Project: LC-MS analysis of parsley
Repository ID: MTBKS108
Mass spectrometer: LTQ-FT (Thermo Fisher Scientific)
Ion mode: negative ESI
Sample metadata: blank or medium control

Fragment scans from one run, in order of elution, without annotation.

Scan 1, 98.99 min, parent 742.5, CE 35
mz,intensity
724.6,6
723.9,4
698.5,7
412.3,100

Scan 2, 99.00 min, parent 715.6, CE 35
mz,intensity
700.6,100
699.8,42
697.5,3
670.2,7
462.4,36
461.3,25

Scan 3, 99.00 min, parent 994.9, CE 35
mz,intensity
977.6,9
977.0,4
974.8,16
956.8,7
954.9,4
951.0,5
948.2,4
939.1,4
937.8,5
931.0,100
926.3,3
915.3,5
912.8,4
664.1,6
638.1,3

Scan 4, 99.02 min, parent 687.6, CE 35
mz,intensity
669.5,9
641.7,100

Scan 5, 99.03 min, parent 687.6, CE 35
mz,intensity
672.2,4
670.5,8
642.7,100
641.9,18
606.2,3
403.9,3

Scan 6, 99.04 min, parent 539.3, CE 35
mz,intensity
523.5,7
521.4,37
520.8,19
505.6,3
503.6,7
495.5,26
494.7,4
493.0,4
481.5,5
480.9,4
479.7,9
477.2,12
451.5,3
293.2,100
287.2,4
285.2,5
249.2,5
237.2,3
221.2,6

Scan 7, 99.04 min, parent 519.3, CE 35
mz,intensity
504.4,12
503.5,37
502.4,43
501.4,100
476.5,10
475.4,31
474.7,5
266.1,5
265.1,15

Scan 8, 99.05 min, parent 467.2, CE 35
mz,intensity
451.2,4
450.3,23
449.3,100
423.5,4
405.4,5

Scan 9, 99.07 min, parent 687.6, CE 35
mz,intensity
671.5,4
669.1,4
641.6,100

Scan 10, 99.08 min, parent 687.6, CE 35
mz,intensity
672.7,3
671.5,5
670.3,4
648.0,4
644.5,5
642.6,100
641.5,7
624.8,3

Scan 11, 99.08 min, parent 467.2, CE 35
mz,intensity
451.4,4
450.3,22
449.3,100
423.5,5
405.5,6

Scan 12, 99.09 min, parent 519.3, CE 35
mz,intensity
504.5,15
503.4,43
502.4,37
501.4,100
476.4,10
475.4,31
463.4,4
459.3,3
266.2,4
265.1,19

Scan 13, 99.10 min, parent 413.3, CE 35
mz,intensity
395.4,100
394.8,15
393.1,7
385.5,7
379.4,64
377.4,12
375.4,4
369.2,12
367.3,15
355.2,6
353.4,21
351.3,7
349.4,4
339.4,10
159.0,5

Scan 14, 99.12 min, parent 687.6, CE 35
mz,intensity
670.4,3
669.3,10
667.1,3
643.1,3
641.7,100
629.8,4
626.4,3

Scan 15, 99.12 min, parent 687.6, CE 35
mz,intensity
671.3,5
670.2,12
668.4,5
642.6,100
627.4,5

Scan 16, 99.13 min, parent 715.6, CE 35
mz,intensity
699.6,100
698.9,7
697.6,5
669.3,10
461.4,55

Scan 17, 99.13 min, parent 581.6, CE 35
mz,intensity
564.5,12
563.5,100
562.1,5
561.4,5
553.0,7
547.5,8
545.5,5
540.2,8
539.0,6
538.3,14
537.5,44
536.7,7
535.5,17
523.6,12
522.9,8
521.1,24
519.6,30
511.1,4
507.5,13
493.3,6
479.6,6
465.3,5
449.4,12
423.5,4
381.3,7
318.7,6
297.1,5
281.1,7

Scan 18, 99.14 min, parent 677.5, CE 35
mz,intensity
668.6,13
661.4,28
660.6,100
659.6,72
658.0,9
646.0,8
642.4,31
641.6,12
634.6,52
633.4,65
632.2,52
620.8,15
619.7,35
616.9,8
615.8,20
611.3,21
610.3,14
598.9,9
593.2,14
588.7,8
577.5,16
572.6,10
558.5,8
522.7,20
520.7,12
488.6,8
379.6,10
287.4,9

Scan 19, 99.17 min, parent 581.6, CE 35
mz,intensity
581.5,10
564.3,17
563.4,100
551.6,6
547.5,6
546.7,6
545.4,22
538.4,17
537.4,49
536.5,6
535.5,32
523.4,11
521.6,21
519.6,28
518.8,8
508.7,8
507.8,11
501.4,11
493.6,6
491.5,6
479.5,11
465.3,6
449.4,7
433.4,6
419.4,6
381.0,9
311.3,11
309.5,7

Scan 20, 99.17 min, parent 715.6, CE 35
mz,intensity
699.6,100
461.4,42

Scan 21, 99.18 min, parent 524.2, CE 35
mz,intensity
524.3,4
509.4,4
508.3,7
507.2,8
506.4,19
505.4,27
480.3,7
479.4,14
478.3,100
477.7,20
465.6,6
463.6,3
462.5,7
461.5,16

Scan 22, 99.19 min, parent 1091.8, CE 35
mz,intensity
1073.5,6
1072.5,8
1071.7,18
1046.9,6
1045.4,100
1033.9,7
1007.9,4
962.9,6
960.0,5
937.6,4
761.8,6
761.0,21
759.9,5
759.0,4
731.6,8
713.7,7
711.7,3
639.7,3
577.1,4
478.4,4
460.6,7
449.4,4
438.3,4
409.6,6

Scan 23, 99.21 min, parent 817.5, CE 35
mz,intensity
799.5,8
773.6,5
772.5,4
771.1,5
562.4,4
561.4,40
538.3,14
537.3,100

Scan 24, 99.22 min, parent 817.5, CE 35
mz,intensity
812.7,3
802.4,4
801.1,12
800.3,45
798.9,4
797.8,6
795.8,4
791.0,4
789.7,6
774.6,36
773.7,20
772.3,92
755.7,6
734.3,8
729.7,7
726.7,7
678.6,6
664.7,5
592.6,3
579.5,7
563.3,14
562.3,44
561.2,53
539.3,7
538.4,68
537.5,100
532.4,4
494.4,7

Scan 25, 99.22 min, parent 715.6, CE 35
mz,intensity
699.6,100
669.3,10
461.3,38

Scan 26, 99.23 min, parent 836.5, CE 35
mz,intensity
817.7,3
790.5,100

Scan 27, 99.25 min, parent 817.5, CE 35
mz,intensity
799.6,8
773.7,4
772.9,4
562.5,6
561.3,44
538.5,10
537.3,100

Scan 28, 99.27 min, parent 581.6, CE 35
mz,intensity
564.5,16
563.4,100
547.6,11
545.4,10
538.3,6
537.4,32
535.7,9
523.6,15
521.5,21
519.5,14
507.4,13
503.0,6
501.7,5
493.7,11
481.5,6
465.6,5
425.3,5
423.5,7
421.8,4
409.5,4
365.4,7
355.5,5
351.6,9
331.1,6
327.2,6
319.2,4
311.2,5
280.9,6

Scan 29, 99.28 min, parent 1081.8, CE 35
mz,intensity
1066.5,6
1063.6,9
1061.9,4
1060.8,13
1034.9,6
1017.7,5
1013.9,6
1013.2,9
994.8,9
993.3,7
992.1,5
961.0,4
942.8,12
902.7,5
877.7,4
867.6,15
844.8,5
827.4,6
765.5,7
751.5,100
750.6,58
749.5,15
748.7,17
696.3,6
681.6,6
679.7,4
529.0,6
347.3,6

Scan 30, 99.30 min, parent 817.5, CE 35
mz,intensity
799.1,3
773.3,4
562.4,5
561.3,44
538.5,12
537.4,100
